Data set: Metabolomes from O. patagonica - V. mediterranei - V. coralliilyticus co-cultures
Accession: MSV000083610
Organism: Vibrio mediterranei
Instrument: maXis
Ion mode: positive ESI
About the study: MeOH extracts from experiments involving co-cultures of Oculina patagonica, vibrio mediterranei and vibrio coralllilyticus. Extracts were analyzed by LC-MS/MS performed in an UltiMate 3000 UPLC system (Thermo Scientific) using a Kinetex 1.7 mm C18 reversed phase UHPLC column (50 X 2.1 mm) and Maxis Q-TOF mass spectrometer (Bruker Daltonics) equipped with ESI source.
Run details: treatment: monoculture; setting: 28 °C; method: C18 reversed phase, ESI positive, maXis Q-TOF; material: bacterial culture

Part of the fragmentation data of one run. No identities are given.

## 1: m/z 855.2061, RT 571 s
266.9921=121; 299.0590=205; 355.0751=195; 356.0720=373; 357.0641=338; 358.0738=121; 359.0220=116; 372.0985=117; 431.0846=185; 855.2087=999

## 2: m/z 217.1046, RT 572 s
108.1861=49; 217.1031=999

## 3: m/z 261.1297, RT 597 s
98.9624=151; 147.1170=124; 185.0423=117; 189.1055=85; 190.0647=140; 192.8810=103; 203.0590=89; 212.8933=160; 229.1238=87; 261.1314=999

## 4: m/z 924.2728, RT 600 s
221.0755=202; 299.0556=263; 355.0678=999; 356.0674=197; 359.0361=200; 371.1027=541; 372.1084=256; 429.1003=345; 430.0820=186; 922.0524=170

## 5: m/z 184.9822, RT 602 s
98.9683=278; 100.9502=160; 101.9628=212; 102.9563=212; 116.9733=999; 118.9659=477; 126.9639=547; 127.9697=148; 138.9554=238; 148.9700=117

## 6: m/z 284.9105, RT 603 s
115.9655=538; 117.9630=358; 192.8739=823; 215.8888=556; 220.8625=356; 228.8908=999; 230.8666=328; 230.8913=435; 233.8992=861; 238.8737=346

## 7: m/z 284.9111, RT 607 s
115.9633=483; 117.9579=296; 202.8731=310; 210.8806=455; 215.8929=500; 220.8726=368; 230.8681=293; 232.8699=258; 233.9005=999; 261.9006=193

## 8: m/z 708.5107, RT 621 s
233.0260=129; 439.1925=258; 495.2632=805; 496.2626=176; 551.3298=999; 552.3257=537; 607.3887=626; 608.3896=265; 663.4506=454; 664.4561=352

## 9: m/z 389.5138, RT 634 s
109.0815=444; 115.9573=366; 120.0047=428; 173.0699=530; 184.9854=444; 214.9721=391; 299.1535=399; 301.0749=366; 341.1911=510; 387.2754=999

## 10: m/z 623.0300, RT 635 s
117.9606=201; 350.9468=201; 393.9781=256; 413.9840=221; 475.9774=201; 477.9996=274; 540.0142=999; 541.0126=378; 558.0178=350; 623.0263=917

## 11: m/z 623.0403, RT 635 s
289.9406=296; 393.9732=366; 413.9789=370; 455.9920=321; 476.0028=358; 477.9792=234; 478.0097=292; 540.0067=999; 558.0205=356; 619.4517=331

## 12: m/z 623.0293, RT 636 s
99.9862=291; 158.9758=352; 211.0933=311; 216.9212=286; 393.9937=291; 478.0071=387; 540.0112=999; 541.0308=286; 553.3137=273; 558.0345=263

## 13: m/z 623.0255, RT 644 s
262.9776=297; 291.9363=456; 393.9735=568; 416.9289=260; 478.0009=702; 490.9484=291; 539.9882=988; 540.0739=260; 558.0285=470; 623.0272=999

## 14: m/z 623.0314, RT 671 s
99.9975=542; 136.9687=452; 190.0220=467; 351.0406=561; 395.9671=462; 455.9970=676; 475.9744=999; 540.0219=646; 558.0435=527; 623.0391=820

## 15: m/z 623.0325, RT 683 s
158.9738=298; 331.9224=354; 331.9550=391; 334.0209=326; 351.9547=291; 455.9884=294; 475.9736=276; 540.0062=999; 558.0283=351; 623.0378=560

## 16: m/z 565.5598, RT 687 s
158.9596=304; 226.9444=154; 281.2915=269; 282.2647=775; 283.2748=205; 297.0979=174; 310.3045=999; 311.3078=360; 327.3433=169; 439.8456=203

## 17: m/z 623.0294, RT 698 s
132.9871=292; 238.9120=247; 240.0155=381; 289.9535=425; 393.9797=265; 415.9665=253; 476.0023=416; 477.9928=526; 540.0059=881; 623.0262=999

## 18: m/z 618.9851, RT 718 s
198.9460=477; 303.0594=471; 421.1819=528; 434.0049=477; 454.9982=490; 540.0045=649; 551.0389=554; 615.5726=999; 617.0121=579; 617.0508=528

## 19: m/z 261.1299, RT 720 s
177.1155=74; 186.0607=92; 188.1033=93; 213.0165=88; 216.1327=121; 228.1350=62; 261.1314=999

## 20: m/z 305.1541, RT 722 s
97.0780=101; 134.0232=75; 281.9029=85; 305.1532=999

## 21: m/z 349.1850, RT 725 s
129.9871=109; 136.0886=121; 214.0007=115; 274.1161=95; 292.1150=105; 332.1776=118; 349.1820=999

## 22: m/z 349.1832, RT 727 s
140.0666=50; 221.1066=63; 235.1072=44; 238.0103=74; 329.0622=70; 347.1634=117; 349.1826=999

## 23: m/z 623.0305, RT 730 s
289.9448=206; 351.9639=185; 393.9544=161; 413.9683=393; 415.9743=356; 455.9860=327; 476.0065=305; 477.9909=588; 540.0049=999; 558.0189=402

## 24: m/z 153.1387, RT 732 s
96.0839=121; 111.0532=90; 111.0891=95; 111.1084=88; 125.1091=86; 134.0832=96; 136.0937=101; 137.0976=106; 151.1223=47; 153.1405=999

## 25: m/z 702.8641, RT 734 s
158.9638=174; 226.9557=999; 294.9421=45; 362.9322=212; 430.9161=86; 699.0585=33

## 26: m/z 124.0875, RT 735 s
107.0648=123; 122.0932=143; 124.0887=999

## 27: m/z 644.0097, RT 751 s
159.9943=110; 186.8985=139; 214.9234=156; 288.8986=111; 289.9542=115; 447.6891=139; 469.2123=119; 479.1762=111; 499.2637=109; 644.0021=999

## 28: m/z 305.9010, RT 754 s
150.9766=160; 172.8613=620; 173.8730=232; 190.8733=999; 200.8737=234; 206.8904=247; 208.8724=152; 226.8953=531; 244.8848=209; 248.8483=132

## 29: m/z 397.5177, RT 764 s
113.9651=239; 115.9625=999; 133.9669=235; 151.9783=133; 295.9743=182; 311.9539=139; 316.9846=156; 338.9980=130; 348.8673=142; 373.9768=296

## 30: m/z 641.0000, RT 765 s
318.8252=205; 319.7931=195; 439.7032=263; 440.7299=199; 476.8048=202; 491.7499=220; 522.6855=183; 538.6652=214; 564.7050=290; 602.0283=999

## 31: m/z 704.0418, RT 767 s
213.0913=179; 231.9807=161; 401.7962=133; 540.0110=216; 576.6806=210; 582.0439=141; 622.0315=463; 644.0079=999; 645.0278=189; 685.9067=151

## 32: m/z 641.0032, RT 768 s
216.0396=328; 235.8905=483; 266.8673=306; 428.3953=335; 476.9029=265; 535.2222=332; 556.6436=332; 602.0147=999; 602.0477=679; 622.0257=413

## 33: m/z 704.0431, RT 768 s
121.0789=182; 266.9069=189; 353.9782=204; 463.4470=174; 472.8300=140; 518.0207=144; 541.6509=142; 607.3172=242; 644.0066=999; 645.0343=252

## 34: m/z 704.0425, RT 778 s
164.9167=90; 167.9932=66; 294.8702=104; 424.8307=87; 527.0812=90; 553.8846=77; 562.0297=147; 622.9987=84; 644.0196=999; 644.9969=191

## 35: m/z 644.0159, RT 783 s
202.0509=169; 206.9507=135; 215.9963=119; 245.9360=115; 411.1787=143; 417.1177=221; 436.7413=158; 517.9839=176; 637.9751=120; 644.0095=999

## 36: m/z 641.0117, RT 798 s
289.9266=807; 377.7911=490; 406.3207=999; 456.0127=577; 495.9703=471; 582.0588=423; 601.9796=461; 602.0616=922; 603.0425=432; 622.0287=596

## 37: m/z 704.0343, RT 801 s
316.1262=106; 403.0425=77; 539.8820=57; 581.0263=66; 601.9965=75; 602.2065=66; 643.9355=74; 643.9968=999; 644.9815=101; 697.0159=57

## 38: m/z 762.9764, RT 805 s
102.9615=250; 455.9883=216; 539.9843=256; 601.9980=319; 677.9533=999; 695.9506=311; 721.9245=396; 722.9698=416; 739.9454=234; 739.9966=254

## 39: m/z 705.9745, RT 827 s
236.9966=128; 434.1634=142; 478.7901=128; 539.9941=161; 582.0233=193; 583.5953=127; 602.0195=731; 622.0790=148; 644.0110=999; 685.9913=160

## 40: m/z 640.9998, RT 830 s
329.0052=423; 517.9738=306; 539.9951=446; 574.8493=257; 582.0378=477; 602.0185=999; 603.0040=266; 621.9861=400; 622.0220=364; 635.9997=297
